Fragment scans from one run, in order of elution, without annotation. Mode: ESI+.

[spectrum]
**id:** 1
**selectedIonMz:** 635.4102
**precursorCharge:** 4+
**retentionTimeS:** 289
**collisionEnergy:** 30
|#|M/Z|I|
|-----|-----|-----|
|1|1727.330|184|
|2|1351.861|182|
|3|747.812|254|
|4|671.681|188|
|5|635.407|1000|
|6|485.292|200|
|7|391.747|231|
|8|313.214|182|
|9|312.714|385|
|10|284.184|192|
|11|245.149|195|
|12|216.123|309|
|13|202.108|403|
|14|184.074|490|

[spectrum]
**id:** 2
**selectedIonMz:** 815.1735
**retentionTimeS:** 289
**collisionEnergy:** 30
|#|M/Z|I|
|-----|-----|-----|
|1|285.181|45|
|2|284.186|33|
|3|216.123|63|
|4|202.107|69|
|5|185.077|56|
|6|184.073|1000|
|7|123.117|67|
|8|86.096|43|

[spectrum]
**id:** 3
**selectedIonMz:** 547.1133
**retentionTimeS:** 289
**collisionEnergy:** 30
|#|M/Z|I|
|-----|-----|-----|
|1|334.726|502|
|2|285.183|642|
|3|284.685|652|
|4|234.297|344|
|5|202.107|905|
|6|159.065|738|
|7|123.117|810|
|8|88.112|624|
|9|84.081|526|
|10|59.060|1000|

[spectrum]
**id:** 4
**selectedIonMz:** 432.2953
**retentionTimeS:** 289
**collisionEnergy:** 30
|#|M/Z|I|
|-----|-----|-----|
|1|386.341|265|
|2|355.283|804|
|3|159.065|1000|
|4|88.112|637|
|5|59.060|365|

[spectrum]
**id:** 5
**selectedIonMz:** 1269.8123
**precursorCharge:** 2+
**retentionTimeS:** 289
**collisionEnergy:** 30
|#|M/Z|I|
|-----|-----|-----|
|1|2116.295|69|
|2|1833.117|85|
|3|1390.863|73|
|4|1269.816|1000|
|5|858.048|74|
|6|706.505|152|
|7|581.381|94|
|8|423.322|74|
|9|341.244|98|
|10|298.201|127|
|11|285.181|96|
|12|284.186|69|
|13|216.124|128|
|14|202.108|118|

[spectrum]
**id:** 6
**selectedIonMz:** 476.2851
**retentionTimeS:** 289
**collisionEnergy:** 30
|#|M/Z|I|
|-----|-----|-----|
|1|174.526|715|
|2|97.065|1000|
|3|88.112|792|
|4|78.722|723|
|5|71.770|754|
|6|70.405|818|
|7|59.061|695|

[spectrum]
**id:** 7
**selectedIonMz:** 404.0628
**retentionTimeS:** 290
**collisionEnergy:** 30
|#|M/Z|I|
|-----|-----|-----|
|1|123.117|768|
|2|88.112|1000|
|3|75.086|438|
|4|59.060|710|

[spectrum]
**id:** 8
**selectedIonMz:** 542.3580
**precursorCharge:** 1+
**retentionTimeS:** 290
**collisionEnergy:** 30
|#|M/Z|I|
|-----|-----|-----|
|1|202.108|886|
|2|200.841|677|
|3|88.112|1000|
|4|85.099|769|

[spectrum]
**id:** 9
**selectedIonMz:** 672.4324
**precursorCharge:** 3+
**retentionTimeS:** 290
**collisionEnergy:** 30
|#|M/Z|I|
|-----|-----|-----|
|1|672.433|1000|
|2|601.730|171|
|3|601.393|192|
|4|601.063|167|
|5|485.286|179|
|6|476.820|159|
|7|476.319|227|
|8|432.785|160|
|9|375.767|195|
|10|325.722|219|
|11|284.186|175|
|12|216.123|350|
|13|202.106|312|
|14|184.169|218|

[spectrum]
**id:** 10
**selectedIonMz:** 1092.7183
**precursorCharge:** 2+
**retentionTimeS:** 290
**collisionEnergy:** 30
|#|M/Z|I|
|-----|-----|-----|
|1|2002.300|142|
|2|2001.291|145|
|3|1718.094|146|
|4|1092.727|1000|
|5|942.626|253|
|6|942.130|140|
|7|901.595|170|
|8|801.039|186|
|9|467.350|172|
|10|385.269|222|
|11|285.182|180|
|12|202.107|153|
|13|184.169|650|
|14|166.159|203|

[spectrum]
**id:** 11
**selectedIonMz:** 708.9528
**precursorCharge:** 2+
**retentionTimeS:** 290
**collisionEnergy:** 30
|#|M/Z|I|
|-----|-----|-----|
|1|708.953|1000|
|2|668.414|309|
|3|667.915|561|
|4|568.361|70|
|5|567.865|102|
|6|567.365|172|
|7|526.324|88|
|8|485.285|99|
|9|426.274|70|
|10|325.721|87|
|11|285.181|125|
|12|284.185|73|
|13|202.107|306|
|14|184.073|114|

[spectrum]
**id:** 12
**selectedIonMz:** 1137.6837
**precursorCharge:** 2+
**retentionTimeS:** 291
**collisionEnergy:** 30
|#|M/Z|I|
|-----|-----|-----|
|1|1977.189|138|
|2|1976.178|131|
|3|1137.682|1000|
|4|1031.129|118|
|5|1030.635|135|
|6|499.300|180|
|7|485.287|120|
|8|367.260|132|
|9|298.202|386|
|10|285.181|333|
|11|284.186|137|
|12|216.123|794|
|13|202.108|220|
|14|166.159|253|

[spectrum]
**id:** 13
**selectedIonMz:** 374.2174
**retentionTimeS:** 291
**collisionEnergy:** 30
|#|M/Z|I|
|-----|-----|-----|
|1|203.083|490|
|2|177.225|469|
|3|123.080|616|
|4|102.127|515|
|5|88.112|1000|
|6|59.060|802|

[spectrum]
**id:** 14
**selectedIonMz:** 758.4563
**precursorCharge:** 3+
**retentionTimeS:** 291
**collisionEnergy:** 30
|#|M/Z|I|
|-----|-----|-----|
|1|989.086|50|
|2|988.581|66|
|3|758.452|235|
|4|740.513|47|
|5|687.419|101|
|6|687.087|88|
|7|617.481|143|
|8|605.356|59|
|9|485.291|52|
|10|285.183|67|
|11|216.123|236|
|12|202.107|88|
|13|185.077|56|
|14|184.073|1000|

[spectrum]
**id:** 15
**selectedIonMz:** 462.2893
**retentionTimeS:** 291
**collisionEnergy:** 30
|#|M/Z|I|
|-----|-----|-----|
|1|285.182|472|
|2|202.108|941|
|3|143.095|644|
|4|123.117|767|
|5|102.128|557|
|6|99.044|406|
|7|88.112|1000|
|8|59.060|598|

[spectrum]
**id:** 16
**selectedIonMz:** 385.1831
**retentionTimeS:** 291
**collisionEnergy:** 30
|#|M/Z|I|
|-----|-----|-----|
|1|371.311|448|
|2|255.118|842|
|3|137.057|664|
|4|123.081|508|
|5|123.042|895|
|6|109.065|1000|
|7|88.112|638|
|8|59.060|546|

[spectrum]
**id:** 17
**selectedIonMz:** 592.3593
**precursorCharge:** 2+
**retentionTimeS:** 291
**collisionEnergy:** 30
|#|M/Z|I|
|-----|-----|-----|
|1|983.584|146|
|2|982.582|425|
|3|850.545|203|
|4|592.364|259|
|5|574.874|568|
|6|574.373|1000|
|7|567.365|138|
|8|485.289|171|
|9|467.312|188|
|10|367.259|174|
|11|216.123|603|
|12|202.107|260|
|13|166.159|273|
|14|123.117|334|

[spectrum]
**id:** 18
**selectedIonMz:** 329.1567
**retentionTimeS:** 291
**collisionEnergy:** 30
|#|M/Z|I|
|-----|-----|-----|
|1|329.155|1000|
|2|287.335|581|
|3|271.979|500|
|4|199.826|427|
|5|137.057|534|
|6|123.042|436|
|7|119.158|432|
|8|114.075|464|

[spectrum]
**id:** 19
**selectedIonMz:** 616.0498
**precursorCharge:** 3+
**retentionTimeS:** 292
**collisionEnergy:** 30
|#|M/Z|I|
|-----|-----|-----|
|1|982.584|295|
|2|699.400|442|
|3|616.049|890|
|4|545.348|357|
|5|545.010|548|
|6|544.675|774|
|7|485.287|351|
|8|473.305|329|
|9|391.746|483|
|10|325.723|323|
|11|285.183|347|
|12|284.684|550|
|13|216.123|1000|
|14|202.107|598|

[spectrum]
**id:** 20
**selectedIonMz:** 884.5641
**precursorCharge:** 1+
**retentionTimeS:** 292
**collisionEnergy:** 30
|#|M/Z|I|
|-----|-----|-----|
|1|701.475|95|
|2|655.434|60|
|3|573.359|34|
|4|184.073|1000|
|5|146.981|48|

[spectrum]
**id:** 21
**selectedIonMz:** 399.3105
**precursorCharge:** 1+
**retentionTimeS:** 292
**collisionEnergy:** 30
|#|M/Z|I|
|-----|-----|-----|
|1|339.234|364|
|2|267.122|455|
|3|254.072|331|
|4|243.306|307|
|5|164.129|317|
|6|162.829|379|
|7|157.050|1000|
|8|149.013|324|
|9|123.042|365|
|10|108.938|409|
|11|59.060|575|

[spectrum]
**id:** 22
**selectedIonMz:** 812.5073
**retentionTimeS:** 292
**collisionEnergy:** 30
|#|M/Z|I|
|-----|-----|-----|
|1|184.073|1000|
|2|86.096|49|

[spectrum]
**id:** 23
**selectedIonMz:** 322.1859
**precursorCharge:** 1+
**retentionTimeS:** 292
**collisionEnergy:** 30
|#|M/Z|I|
|-----|-----|-----|
|1|199.198|1000|
|2|104.228|687|

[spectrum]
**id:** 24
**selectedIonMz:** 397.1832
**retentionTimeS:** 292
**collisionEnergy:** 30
|#|M/Z|I|
|-----|-----|-----|
|1|397.180|937|
|2|327.892|590|
|3|209.078|864|
|4|184.073|1000|
|5|160.034|685|
|6|59.060|768|

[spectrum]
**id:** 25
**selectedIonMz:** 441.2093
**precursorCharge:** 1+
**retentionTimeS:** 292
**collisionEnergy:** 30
|#|M/Z|I|
|-----|-----|-----|
|1|272.103|683|
|2|237.108|768|
|3|222.778|803|
|4|137.057|850|
|5|72.041|631|
|6|59.060|1000|

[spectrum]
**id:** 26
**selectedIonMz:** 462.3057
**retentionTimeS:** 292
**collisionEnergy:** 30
|#|M/Z|I|
|-----|-----|-----|
|1|369.746|445|
|2|228.015|467|
|3|187.012|518|
|4|117.930|495|
|5|99.044|865|
|6|88.112|747|
|7|59.060|1000|

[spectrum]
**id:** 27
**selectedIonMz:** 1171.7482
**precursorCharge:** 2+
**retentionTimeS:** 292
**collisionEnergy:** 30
|#|M/Z|I|
|-----|-----|-----|
|1|1173.255|159|
|2|1171.750|1000|
|3|1065.178|73|
|4|1021.652|80|
|5|879.556|62|
|6|499.300|99|
|7|385.267|98|
|8|367.260|74|
|9|298.202|158|
|10|285.182|133|
|11|216.122|275|
|12|202.108|70|
|13|184.169|309|
|14|166.159|210|

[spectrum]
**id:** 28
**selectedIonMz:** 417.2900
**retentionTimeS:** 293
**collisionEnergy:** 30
|#|M/Z|I|
|-----|-----|-----|
|1|133.076|1000|
|2|59.060|169|

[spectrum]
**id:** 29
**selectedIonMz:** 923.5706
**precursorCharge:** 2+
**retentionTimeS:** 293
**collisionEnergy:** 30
|#|M/Z|I|
|-----|-----|-----|
|1|1548.941|201|
|2|1265.763|204|
|3|923.572|1000|
|4|817.013|256|
|5|816.511|240|
|6|533.332|215|
|7|499.301|263|
|8|485.285|199|
|9|391.743|206|
|10|298.201|646|
|11|285.181|410|
|12|216.123|932|
|13|202.107|385|
|14|166.159|384|

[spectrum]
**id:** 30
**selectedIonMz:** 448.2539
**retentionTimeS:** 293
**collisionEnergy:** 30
|#|M/Z|I|
|-----|-----|-----|
|1|200.779|326|
|2|188.935|378|
|3|126.011|316|
|4|123.080|472|
|5|101.059|351|
|6|99.044|447|
|7|97.065|327|
|8|88.112|1000|
|9|59.060|559|

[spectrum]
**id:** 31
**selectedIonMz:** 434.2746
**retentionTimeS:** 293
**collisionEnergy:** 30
|#|M/Z|I|
|-----|-----|-----|
|1|212.859|400|
|2|123.080|462|
|3|88.112|543|
|4|84.005|473|
|5|71.077|417|
|6|59.060|1000|

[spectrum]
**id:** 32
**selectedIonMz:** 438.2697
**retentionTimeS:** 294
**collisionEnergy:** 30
|#|M/Z|I|
|-----|-----|-----|
|1|346.377|631|
|2|261.744|646|
|3|239.149|1000|
|4|150.026|747|
|5|134.878|634|
|6|97.065|605|
|7|89.059|650|
|8|74.006|553|
|9|59.060|850|

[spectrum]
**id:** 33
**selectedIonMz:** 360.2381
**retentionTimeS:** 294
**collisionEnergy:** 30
|#|M/Z|I|
|-----|-----|-----|
|1|115.076|733|
|2|90.999|731|
|3|88.112|938|
|4|59.060|1000|

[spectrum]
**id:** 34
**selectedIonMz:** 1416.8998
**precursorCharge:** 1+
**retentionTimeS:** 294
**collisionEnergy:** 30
|#|M/Z|I|
|-----|-----|-----|
|1|1416.893|1000|
|2|1334.812|307|
|3|646.784|98|
|4|284.185|148|
|5|204.224|85|
|6|202.107|163|
|7|166.158|159|

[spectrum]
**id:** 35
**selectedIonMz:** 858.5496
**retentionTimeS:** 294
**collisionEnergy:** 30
|#|M/Z|I|
|-----|-----|-----|
|1|675.460|67|
|2|184.073|1000|

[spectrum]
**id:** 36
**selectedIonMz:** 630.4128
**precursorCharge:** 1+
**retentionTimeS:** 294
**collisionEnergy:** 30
|#|M/Z|I|
|-----|-----|-----|
|1|611.164|380|
|2|392.288|506|
|3|239.129|896|
|4|165.091|1000|
|5|129.055|478|

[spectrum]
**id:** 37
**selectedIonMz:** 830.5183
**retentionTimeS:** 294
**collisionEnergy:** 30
|#|M/Z|I|
|-----|-----|-----|
|1|647.463|45|
|2|341.305|41|
|3|184.073|1000|
|4|144.102|33|

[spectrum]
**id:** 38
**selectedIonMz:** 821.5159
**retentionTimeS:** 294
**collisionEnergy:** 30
|#|M/Z|I|
|-----|-----|-----|
|1|185.077|89|
|2|184.073|1000|
|3|86.096|60|

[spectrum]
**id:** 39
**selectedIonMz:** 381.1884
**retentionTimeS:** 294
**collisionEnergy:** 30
|#|M/Z|I|
|-----|-----|-----|
|1|381.190|1000|
|2|209.078|493|
|3|193.084|343|
|4|109.101|341|
|5|84.081|312|
|6|59.060|621|

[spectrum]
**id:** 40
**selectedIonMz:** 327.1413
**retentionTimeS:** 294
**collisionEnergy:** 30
|#|M/Z|I|
|-----|-----|-----|
|1|137.056|692|
|2|135.080|635|
|3|123.042|914|
|4|65.973|610|
|5|59.060|1000|

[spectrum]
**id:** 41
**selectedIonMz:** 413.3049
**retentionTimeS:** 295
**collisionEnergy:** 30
|#|M/Z|I|
|-----|-----|-----|
|1|413.310|1000|
|2|346.897|31|
|3|315.356|32|
|4|301.141|538|
|5|301.102|50|
|6|189.016|128|
|7|183.063|31|
|8|171.006|116|
|9|59.060|110|

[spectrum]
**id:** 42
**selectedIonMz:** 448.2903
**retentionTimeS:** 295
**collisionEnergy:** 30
|#|M/Z|I|
|-----|-----|-----|
|1|186.935|269|
|2|97.064|342|
|3|88.112|1000|
|4|70.066|295|
|5|59.060|602|

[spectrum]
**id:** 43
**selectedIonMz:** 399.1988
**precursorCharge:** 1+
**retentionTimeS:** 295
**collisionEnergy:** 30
|#|M/Z|I|
|-----|-----|-----|
|1|211.242|690|
|2|183.061|782|
|3|157.049|1000|
|4|71.086|745|
|5|59.060|813|

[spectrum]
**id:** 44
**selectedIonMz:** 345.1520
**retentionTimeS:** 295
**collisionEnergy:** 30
|#|M/Z|I|
|-----|-----|-----|
|1|140.943|327|
|2|137.057|387|
|3|123.041|380|
|4|114.999|351|
|5|59.060|1000|

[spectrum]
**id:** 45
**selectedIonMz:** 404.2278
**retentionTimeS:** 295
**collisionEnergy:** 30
|#|M/Z|I|
|-----|-----|-----|
|1|99.044|364|
|2|88.112|1000|
|3|67.969|377|
|4|59.061|354|

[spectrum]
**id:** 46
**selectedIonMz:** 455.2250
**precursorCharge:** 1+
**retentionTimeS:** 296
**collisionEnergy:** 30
|#|M/Z|I|
|-----|-----|-----|
|1|295.152|412|
|2|123.041|434|
|3|81.971|405|
|4|73.901|356|
|5|59.060|1000|
|6|54.074|374|

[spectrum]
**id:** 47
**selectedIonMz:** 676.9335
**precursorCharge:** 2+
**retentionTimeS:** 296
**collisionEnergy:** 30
|#|M/Z|I|
|-----|-----|-----|
|1|864.510|121|
|2|658.948|299|
|3|469.576|117|
|4|313.191|135|
|5|205.591|120|
|6|185.076|152|
|7|184.073|1000|
|8|166.783|102|
|9|155.531|115|

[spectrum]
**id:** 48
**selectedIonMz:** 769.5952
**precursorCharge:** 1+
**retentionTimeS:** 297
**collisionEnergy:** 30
|#|M/Z|I|
|-----|-----|-----|
|1|413.265|382|
|2|379.316|190|
|3|209.033|39|
|4|185.077|89|
|5|184.073|1000|
|6|141.983|44|
|7|86.097|38|

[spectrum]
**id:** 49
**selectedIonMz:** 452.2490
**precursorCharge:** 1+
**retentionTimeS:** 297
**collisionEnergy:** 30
|#|M/Z|I|
|-----|-----|-----|
|1|276.129|473|
|2|239.150|637|
|3|133.086|1000|
|4|123.080|558|
|5|97.065|472|
|6|89.059|600|

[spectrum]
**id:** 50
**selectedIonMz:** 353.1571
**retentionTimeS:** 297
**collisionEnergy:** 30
|#|M/Z|I|
|-----|-----|-----|
|1|353.155|1000|
|2|259.127|439|
|3|247.243|408|
|4|178.999|521|
|5|127.982|421|

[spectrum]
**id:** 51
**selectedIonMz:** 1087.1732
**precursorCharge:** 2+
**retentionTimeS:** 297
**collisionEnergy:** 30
|#|M/Z|I|
|-----|-----|-----|
|1|1877.154|239|
|2|1876.152|162|
|3|1088.673|183|
|4|1087.189|1000|
|5|980.621|152|
|6|879.566|161|
|7|838.527|189|
|8|581.379|169|
|9|499.300|183|
|10|298.201|342|
|11|285.182|291|
|12|216.123|939|
|13|202.108|182|
|14|166.159|250|

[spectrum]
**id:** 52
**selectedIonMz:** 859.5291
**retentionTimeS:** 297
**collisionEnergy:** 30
|#|M/Z|I|
|-----|-----|-----|
|1|676.465|37|
|2|185.076|68|
|3|184.073|1000|

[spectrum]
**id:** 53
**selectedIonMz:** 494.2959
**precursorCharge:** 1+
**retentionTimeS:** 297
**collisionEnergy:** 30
|#|M/Z|I|
|-----|-----|-----|
|1|249.120|833|
|2|229.863|896|
|3|219.476|959|
|4|115.742|1000|
|5|95.021|938|

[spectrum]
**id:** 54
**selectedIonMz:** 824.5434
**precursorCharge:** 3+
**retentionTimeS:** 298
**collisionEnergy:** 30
|#|M/Z|I|
|-----|-----|-----|
|1|1143.724|36|
|2|824.539|114|
|3|184.073|1000|

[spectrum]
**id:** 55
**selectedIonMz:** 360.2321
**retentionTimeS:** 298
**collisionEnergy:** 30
|#|M/Z|I|
|-----|-----|-----|
|1|360.232|1000|
|2|209.783|15|
|3|197.115|17|
|4|88.112|21|
|5|59.060|22|

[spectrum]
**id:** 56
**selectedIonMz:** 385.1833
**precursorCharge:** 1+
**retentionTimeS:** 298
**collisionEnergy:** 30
|#|M/Z|I|
|-----|-----|-----|
|1|385.181|542|
|2|378.714|468|
|3|330.163|435|
|4|255.119|544|
|5|230.169|462|
|6|184.073|1000|
|7|173.971|453|
|8|164.084|413|
|9|144.187|453|
|10|137.057|501|
|11|123.042|556|
|12|97.065|489|
|13|88.112|766|
|14|59.060|657|

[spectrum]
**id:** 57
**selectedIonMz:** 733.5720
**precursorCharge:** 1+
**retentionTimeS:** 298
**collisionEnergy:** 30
|#|M/Z|I|
|-----|-----|-----|
|1|592.463|211|
|2|412.286|1000|
|3|401.023|157|
|4|337.254|394|
|5|319.245|181|
|6|184.074|758|
|7|122.152|138|

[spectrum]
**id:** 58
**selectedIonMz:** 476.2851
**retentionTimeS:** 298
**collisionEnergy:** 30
|#|M/Z|I|
|-----|-----|-----|
|1|371.286|490|
|2|179.107|560|
|3|88.112|854|
|4|59.060|1000|

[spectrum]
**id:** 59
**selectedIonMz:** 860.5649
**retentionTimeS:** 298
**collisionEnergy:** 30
|#|M/Z|I|
|-----|-----|-----|
|1|677.475|39|
|2|185.076|33|
|3|184.073|1000|

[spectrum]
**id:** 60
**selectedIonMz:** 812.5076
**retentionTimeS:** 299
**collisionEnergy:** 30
|#|M/Z|I|
|-----|-----|-----|
|1|184.073|1000|
|2|86.096|38|

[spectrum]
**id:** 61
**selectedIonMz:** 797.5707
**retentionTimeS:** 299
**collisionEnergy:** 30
|#|M/Z|I|
|-----|-----|-----|
|1|462.267|184|
|2|337.252|94|
|3|185.077|67|
|4|184.073|1000|
|5|86.096|37|

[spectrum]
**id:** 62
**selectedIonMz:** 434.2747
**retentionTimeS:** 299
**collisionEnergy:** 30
|#|M/Z|I|
|-----|-----|-----|
|1|149.023|417|
|2|99.044|452|
|3|97.065|405|
|4|88.112|1000|
|5|74.096|379|
|6|59.061|391|

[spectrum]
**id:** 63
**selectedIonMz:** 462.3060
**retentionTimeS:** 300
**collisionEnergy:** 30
|#|M/Z|I|
|-----|-----|-----|
|1|359.187|629|
|2|209.829|662|
|3|123.094|611|
|4|123.081|820|
|5|102.127|913|
|6|88.112|1000|
|7|59.060|748|

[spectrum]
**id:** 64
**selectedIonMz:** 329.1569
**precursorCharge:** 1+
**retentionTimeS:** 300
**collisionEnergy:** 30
|#|M/Z|I|
|-----|-----|-----|
|1|329.160|1000|
|2|283.149|772|
|3|194.557|709|
|4|129.546|678|
|5|72.376|740|
|6|59.695|625|
|7|57.326|736|

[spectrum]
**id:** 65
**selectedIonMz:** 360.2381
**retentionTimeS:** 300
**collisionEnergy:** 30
|#|M/Z|I|
|-----|-----|-----|
|1|94.976|309|
|2|88.112|1000|
|3|83.007|284|
|4|59.060|338|

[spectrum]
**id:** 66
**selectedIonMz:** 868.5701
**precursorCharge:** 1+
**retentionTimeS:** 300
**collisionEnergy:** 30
|#|M/Z|I|
|-----|-----|-----|
|1|685.478|96|
|2|216.123|33|
|3|184.073|1000|

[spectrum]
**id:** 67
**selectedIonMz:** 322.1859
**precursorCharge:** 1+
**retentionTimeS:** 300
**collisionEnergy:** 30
|#|M/Z|I|
|-----|-----|-----|
|1|60.509|1000|

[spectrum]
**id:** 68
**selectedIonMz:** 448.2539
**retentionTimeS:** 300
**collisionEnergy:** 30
|#|M/Z|I|
|-----|-----|-----|
|1|308.231|164|
|2|216.148|197|
|3|88.112|1000|
|4|59.060|175|

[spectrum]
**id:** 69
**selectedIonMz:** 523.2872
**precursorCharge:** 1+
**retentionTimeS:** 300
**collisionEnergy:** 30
|#|M/Z|I|
|-----|-----|-----|
|1|208.148|665|
|2|95.085|755|
|3|88.111|704|
|4|59.060|1000|

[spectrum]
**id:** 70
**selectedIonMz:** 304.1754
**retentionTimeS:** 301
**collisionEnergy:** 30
|#|M/Z|I|
|-----|-----|-----|
|1|105.939|843|
|2|68.319|871|
|3|53.854|915|
|4|52.784|1000|

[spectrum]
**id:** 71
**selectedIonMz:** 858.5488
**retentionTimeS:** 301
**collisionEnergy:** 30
|#|M/Z|I|
|-----|-----|-----|
|1|675.463|51|
|2|185.078|32|
|3|184.073|1000|

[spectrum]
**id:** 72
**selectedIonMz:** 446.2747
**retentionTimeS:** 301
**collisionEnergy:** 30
|#|M/Z|I|
|-----|-----|-----|
|1|325.891|262|
|2|208.009|311|
|3|159.968|284|
|4|102.127|474|
|5|88.112|1000|
|6|55.944|299|

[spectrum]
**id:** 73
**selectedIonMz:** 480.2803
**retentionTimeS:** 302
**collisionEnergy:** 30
|#|M/Z|I|
|-----|-----|-----|
|1|462.336|160|
|2|406.309|71|
|3|326.342|392|
|4|308.331|1000|
|5|260.711|53|
|6|182.125|55|
|7|174.045|50|
|8|164.155|63|
|9|155.010|89|
|10|101.900|58|
|11|88.112|209|

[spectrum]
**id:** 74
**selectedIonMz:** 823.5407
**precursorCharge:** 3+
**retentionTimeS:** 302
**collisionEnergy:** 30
|#|M/Z|I|
|-----|-----|-----|
|1|1143.218|40|
|2|1142.722|50|
|3|823.543|500|
|4|805.554|46|
|5|723.479|42|
|6|617.904|73|
|7|517.355|41|
|8|476.317|58|
|9|385.271|41|
|10|285.182|46|
|11|284.186|43|
|12|202.108|76|
|13|185.077|83|
|14|184.073|1000|

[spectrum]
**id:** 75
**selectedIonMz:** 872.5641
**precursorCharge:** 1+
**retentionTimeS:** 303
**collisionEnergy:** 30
|#|M/Z|I|
|-----|-----|-----|
|1|872.569|35|
|2|185.078|39|
|3|184.073|1000|

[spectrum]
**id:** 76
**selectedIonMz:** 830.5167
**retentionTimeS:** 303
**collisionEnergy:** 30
|#|M/Z|I|
|-----|-----|-----|
|1|185.077|37|
|2|184.073|1000|

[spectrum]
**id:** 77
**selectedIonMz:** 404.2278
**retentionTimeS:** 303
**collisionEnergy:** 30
|#|M/Z|I|
|-----|-----|-----|
|1|136.916|251|
|2|88.112|1000|
|3|80.102|282|
|4|59.060|342|

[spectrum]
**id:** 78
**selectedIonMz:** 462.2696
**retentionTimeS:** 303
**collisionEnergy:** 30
|#|M/Z|I|
|-----|-----|-----|
|1|267.260|472|
|2|165.831|447|
|3|99.044|479|
|4|97.065|558|
|5|88.112|1000|

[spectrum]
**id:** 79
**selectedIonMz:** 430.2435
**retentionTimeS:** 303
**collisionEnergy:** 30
|#|M/Z|I|
|-----|-----|-----|
|1|362.869|513|
|2|158.654|387|
|3|109.435|460|
|4|88.112|1000|
|5|85.217|465|

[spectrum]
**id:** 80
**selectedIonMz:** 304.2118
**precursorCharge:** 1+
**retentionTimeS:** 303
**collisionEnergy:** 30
|#|M/Z|I|
|-----|-----|-----|
|1|290.919|981|
|2|231.548|1000|
|3|146.513|977|

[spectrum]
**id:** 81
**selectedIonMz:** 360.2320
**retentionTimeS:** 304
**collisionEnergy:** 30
|#|M/Z|I|
|-----|-----|-----|
|1|360.231|1000|
|2|315.179|346|
|3|88.112|716|
|4|62.982|354|
|5|59.055|351|

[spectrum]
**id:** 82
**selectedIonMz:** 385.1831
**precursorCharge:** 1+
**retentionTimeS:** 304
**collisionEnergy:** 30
|#|M/Z|I|
|-----|-----|-----|
|1|162.925|541|
|2|123.080|525|
|3|104.094|540|
|4|97.064|1000|

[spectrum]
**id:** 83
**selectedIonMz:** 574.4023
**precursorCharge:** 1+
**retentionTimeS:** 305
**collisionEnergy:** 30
|#|M/Z|I|
|-----|-----|-----|
|1|530.341|97|
|2|529.343|1000|
|3|473.281|742|
|4|417.218|646|
|5|267.112|181|
|6|211.051|111|
|7|97.065|86|
|8|65.929|73|

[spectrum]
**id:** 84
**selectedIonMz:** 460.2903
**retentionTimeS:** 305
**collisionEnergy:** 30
|#|M/Z|I|
|-----|-----|-----|
|1|123.117|339|
|2|119.086|1000|
|3|97.065|275|
|4|88.112|464|
|5|59.060|254|

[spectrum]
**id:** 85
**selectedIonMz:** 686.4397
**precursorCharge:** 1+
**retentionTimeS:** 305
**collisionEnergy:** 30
|#|M/Z|I|
|-----|-----|-----|
|1|545.438|577|
|2|423.724|574|
|3|269.863|494|
|4|184.074|1000|
|5|108.012|477|

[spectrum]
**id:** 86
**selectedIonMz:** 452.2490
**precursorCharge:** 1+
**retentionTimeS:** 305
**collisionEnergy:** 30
|#|M/Z|I|
|-----|-----|-----|
|1|323.183|621|
|2|312.316|664|
|3|248.314|827|
|4|181.219|610|
|5|133.086|1000|

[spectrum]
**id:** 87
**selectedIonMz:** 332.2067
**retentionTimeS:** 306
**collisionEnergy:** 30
|#|M/Z|I|
|-----|-----|-----|
|1|332.204|711|
|2|310.781|554|
|3|169.087|632|
|4|101.059|563|
|5|88.112|1000|

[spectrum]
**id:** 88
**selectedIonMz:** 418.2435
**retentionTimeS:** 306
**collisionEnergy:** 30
|#|M/Z|I|
|-----|-----|-----|
|1|180.102|1000|
|2|120.081|905|
|3|88.112|798|
|4|76.977|412|
|5|57.945|455|

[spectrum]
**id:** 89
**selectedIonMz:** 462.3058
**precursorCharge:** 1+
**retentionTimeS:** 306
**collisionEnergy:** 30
|#|M/Z|I|
|-----|-----|-----|
|1|442.681|436|
|2|372.758|420|
|3|180.015|521|
|4|123.081|497|
|5|118.152|367|
|6|106.102|462|
|7|99.044|674|
|8|97.064|647|
|9|88.112|1000|

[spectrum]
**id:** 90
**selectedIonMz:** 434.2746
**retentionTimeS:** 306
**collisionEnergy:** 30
|#|M/Z|I|
|-----|-----|-----|
|1|334.166|378|
|2|334.116|328|
|3|246.219|275|
|4|149.024|262|
|5|121.101|358|
|6|88.112|1000|
|7|59.061|370|

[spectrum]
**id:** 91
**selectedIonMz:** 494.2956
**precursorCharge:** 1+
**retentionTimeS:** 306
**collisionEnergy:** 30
|#|M/Z|I|
|-----|-----|-----|
|1|202.108|817|
|2|123.117|873|
|3|103.131|708|
|4|102.128|1000|
|5|81.070|469|
|6|59.060|509|

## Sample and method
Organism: Caenorhabditis elegans
Mass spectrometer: Thermo Orbitrap ID-X Tribrid
Material: whole worms (day 1 adults)
Medium: NGM plates with OP50, 51 mM NaCl
Genotype: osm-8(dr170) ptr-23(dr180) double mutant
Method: positive mode lipidomics, C18
Time: day 1 adult
This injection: sample source: C.Elegans tissue
Title: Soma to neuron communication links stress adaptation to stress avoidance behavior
